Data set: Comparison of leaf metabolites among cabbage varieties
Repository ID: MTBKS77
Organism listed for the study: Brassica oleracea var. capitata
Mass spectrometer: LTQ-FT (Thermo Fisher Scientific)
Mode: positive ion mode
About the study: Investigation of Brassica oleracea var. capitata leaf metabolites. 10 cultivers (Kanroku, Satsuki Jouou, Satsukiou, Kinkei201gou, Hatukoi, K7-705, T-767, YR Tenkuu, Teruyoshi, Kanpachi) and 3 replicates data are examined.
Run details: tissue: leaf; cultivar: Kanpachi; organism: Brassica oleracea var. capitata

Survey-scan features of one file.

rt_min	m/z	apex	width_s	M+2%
3.97	223.497	3.5e3	15	-
3.97	843.403	2.5e3	18	-
4.07	380.032	1.1e4	18	-
4.12	235.179	3.7e4	37	-
4.12	1337.877	4.8e3	11	-
4.12	223.499	2.6e3	15	-
4.12	1127.694	2.3e3	25	-
4.16	1102.617	8.8e3	16	-
4.16	540.946	8.6e3	7	-
4.16	265.951	6.5e3	22	-
4.16	1125.614	6.4e3	88	-
4.16	1122.545	3.1e3	21	-
4.22	811.400	3.7e4	20	-
4.22	540.613	3.2e4	7	-
4.22	312.998	2.2e4	17	-
4.22	313.992	1.1e4	27	-
4.22	819.919	7.3e3	24	-
4.22	1123.051	6.8e3	9	-
4.22	269.812	6.7e3	18	-
4.22	1101.556	6.6e3	44	-
4.22	1126.546	5.0e3	17	-
4.28	834.393	2.7e3	13	-
4.28	380.040	2.2e3	19	-
4.31	265.954	3.2e4	8	-
4.31	380.032	2.0e4	13	-
4.35	1123.720	1.9e4	61	-
4.35	657.267	1.1e4	19	-
4.35	1080.557	9.9e3	15	-
4.35	534.938	8.8e3	13	-
4.35	1125.545	6.4e3	32	-
4.35	810.786	4.9e3	27	-
4.35	179.875	3.9e3	11	-
4.35	309.979	3.3e3	13	-
4.35	1123.798	3.1e3	23	-
4.35	631.265	2.6e3	13	-
4.35	378.019	2.0e3	24	-
4.38	625.277	4.2e4	13	-
4.38	540.613	4.2e4	11	-
4.38	235.183	3.8e4	8	-
4.38	1118.725	3.7e4	34	-
4.38	1360.767	2.9e4	15	-
4.38	1114.557	2.6e4	11	-
4.38	641.272	2.2e4	13	-
4.38	834.410	2.0e4	13	-
4.38	269.948	1.5e4	13	-
4.38	307.989	1.5e4	10	-
4.38	309.986	1.1e4	8	-
4.38	1118.692	1.1e4	19	-
4.38	1361.216	9.8e3	13	-
4.38	608.275	9.1e3	17	-
4.38	1217.520	8.9e3	19	-
4.38	1080.892	7.8e3	25	-
4.38	1361.719	6.4e3	13	-
4.38	308.977	6.1e3	13	-
4.38	611.301	6.0e3	20	-
4.38	1233.557	5.1e3	15	-
4.38	1125.731	4.7e3	8	-
4.38	1220.570	4.6e3	27	-
4.38	1080.861	4.5e3	19	-
4.38	829.893	3.9e3	34	-
4.41	312.000	1.2e4	15	-
4.41	1115.024	4.6e3	43	-
4.41	641.261	2.3e3	19	-
4.44	812.381	4.4e3	27	-
4.47	540.946	3.2e4	12	-
4.47	811.904	2.3e4	7	-
4.47	612.290	1.9e4	22	-
4.47	818.396	1.4e4	15	-
4.47	359.748	1.4e4	11	-
4.47	269.814	1.1e4	19	-
4.47	829.392	9.8e3	25	-
4.47	1081.224	9.2e3	22	-
4.47	308.997	9.0e3	9	-
4.47	359.743	8.8e3	27	-
4.47	818.871	8.6e3	7	-
4.47	269.809	8.6e3	12	-
4.47	223.495	8.0e3	25	-
4.47	236.177	5.6e3	23	-
4.47	818.453	4.8e3	15	-
4.47	223.492	4.7e3	12	-
4.47	821.387	3.6e3	19	-
4.58	818.897	9.9e3	23	-
4.58	609.230	7.9e3	14	-
4.58	1218.476	4.3e3	16	-
4.58	1125.764	4.2e3	17	-
4.58	376.020	1.7e3	19	-
4.60	308.006	2.1e4	21	-
4.60	311.988	1.5e4	8	-
4.60	1124.610	1.4e4	316	-
4.60	610.307	1.4e4	10	-
4.60	376.028	1.2e4	8	-
4.60	1116.056	1.1e4	10	-
4.60	379.038	1.1e4	8	-
4.60	611.264	9.3e3	8	-
4.60	1495.815	8.4e3	10	-
4.60	1120.730	8.2e3	10	-
4.60	310.994	7.5e3	15	-
4.60	236.179	5.9e3	10	-
4.60	265.949	5.7e3	23	-
4.60	267.946	3.7e3	8	-
4.63	810.340	4.0e4	7	-
4.63	1101.630	2.4e4	41	16
4.63	307.989	1.6e4	10	-
4.63	309.986	1.4e4	10	-
4.63	579.271	1.2e4	34	-
4.63	1101.772	9.9e3	23	-
4.63	311.005	7.0e3	21	-
4.63	378.025	6.7e3	10	-
4.63	235.186	5.9e3	14	-
4.63	376.046	5.2e3	12	-
4.63	308.977	4.9e3	17	-
4.63	821.366	2.2e3	17	-
4.73	844.459	3.9e3	23	-
4.81	265.955	1.1e4	11	-
4.81	1127.691	1.8e3	13	-
4.94	810.340	2.2e4	8	-
4.94	540.613	2.0e4	8	-
4.94	810.957	1.3e4	8	-
4.94	307.989	9.1e3	8	-
4.94	269.947	8.4e3	12	-
4.94	610.241	7.5e3	11	-
4.94	308.009	4.0e3	12	-
4.94	609.201	2.2e3	16	-
5.08	236.184	4.1e4	38	-
5.08	265.954	2.7e4	14	-
5.11	810.436	2.5e4	12	-
5.11	609.238	2.1e4	10	-
5.11	380.032	1.7e4	40	-
5.11	540.612	1.5e4	7	-
5.11	810.340	1.2e4	10	-
5.11	810.956	9.0e3	12	-
5.11	379.039	7.9e3	34	-
5.11	309.986	6.5e3	9	-
5.11	308.977	3.7e3	9	-
5.14	309.991	4.2e4	7	39
5.14	267.951	3.6e4	9	-
5.14	812.421	1.5e4	12	-
5.14	1101.769	1.0e4	9	-
5.14	834.910	9.4e3	9	-
5.14	359.741	8.2e3	21	-
5.14	378.025	7.7e3	7	-
5.14	818.397	7.6e3	16	-
5.14	378.041	7.5e3	26	-
5.14	539.629	6.8e3	42	-
5.14	608.266	6.8e3	24	-
5.14	265.949	6.1e3	7	-
5.14	1103.636	5.3e3	12	-
5.14	1361.148	4.7e3	17	-
5.14	1337.881	4.4e3	83	-
5.14	1217.473	4.0e3	14	-
5.14	613.277	2.7e3	30	-
5.17	378.029	5.3e3	42	-
5.17	1125.604	4.7e3	36	-
5.17	378.017	1.8e3	16	-
5.28	309.009	2.5e3	24	-
5.31	312.000	5.6e3	19	-
5.34	609.229	6.9e3	23	-
5.37	267.951	4.5e4	16	-
5.37	1361.264	4.2e4	16	-
5.37	818.916	3.7e4	16	-
5.37	1119.727	2.5e4	14	-
5.37	540.612	2.2e4	7	-
5.37	1114.555	1.8e4	18	-
5.37	810.956	1.7e4	9	-
5.37	834.910	1.5e4	22	-
5.37	819.417	1.4e4	14	-
5.37	539.612	9.2e3	28	-
5.37	267.949	8.5e3	9	-
5.37	269.815	8.5e3	6	-
5.37	1102.773	8.1e3	14	-
5.37	269.809	8.1e3	9	-
5.37	1080.218	8.1e3	7	-
5.37	818.899	7.9e3	11	-
5.37	269.812	7.8e3	9	-
5.37	818.869	7.5e3	9	-
5.37	359.747	7.4e3	22	-
5.37	1233.548	7.0e3	19	-
5.37	611.277	7.0e3	23	-
5.37	822.411	6.8e3	18	-
5.37	1119.644	6.6e3	10	-
5.37	359.753	6.6e3	28	-
5.37	381.036	6.3e3	25	-
5.37	267.946	6.3e3	9	-
5.37	834.892	5.3e3	11	-
5.37	308.978	5.0e3	12	-
5.37	309.986	5.0e3	16	-
5.37	818.369	4.6e3	18	-
5.37	818.435	3.3e3	14	-
5.37	821.862	3.1e3	16	-
5.40	311.001	3.9e4	24	-
5.40	611.263	5.5e3	14	-
5.40	1114.521	4.2e3	14	-
5.40	1220.567	3.9e3	51	-
5.40	1218.479	2.8e3	38	-
5.40	380.040	1.9e3	18	-
5.43	1115.097	2.0e3	14	-
5.51	1123.720	2.0e4	30	-
5.51	810.340	1.2e4	16	-
5.51	818.397	6.5e3	10	-
5.51	812.402	3.9e3	23	-
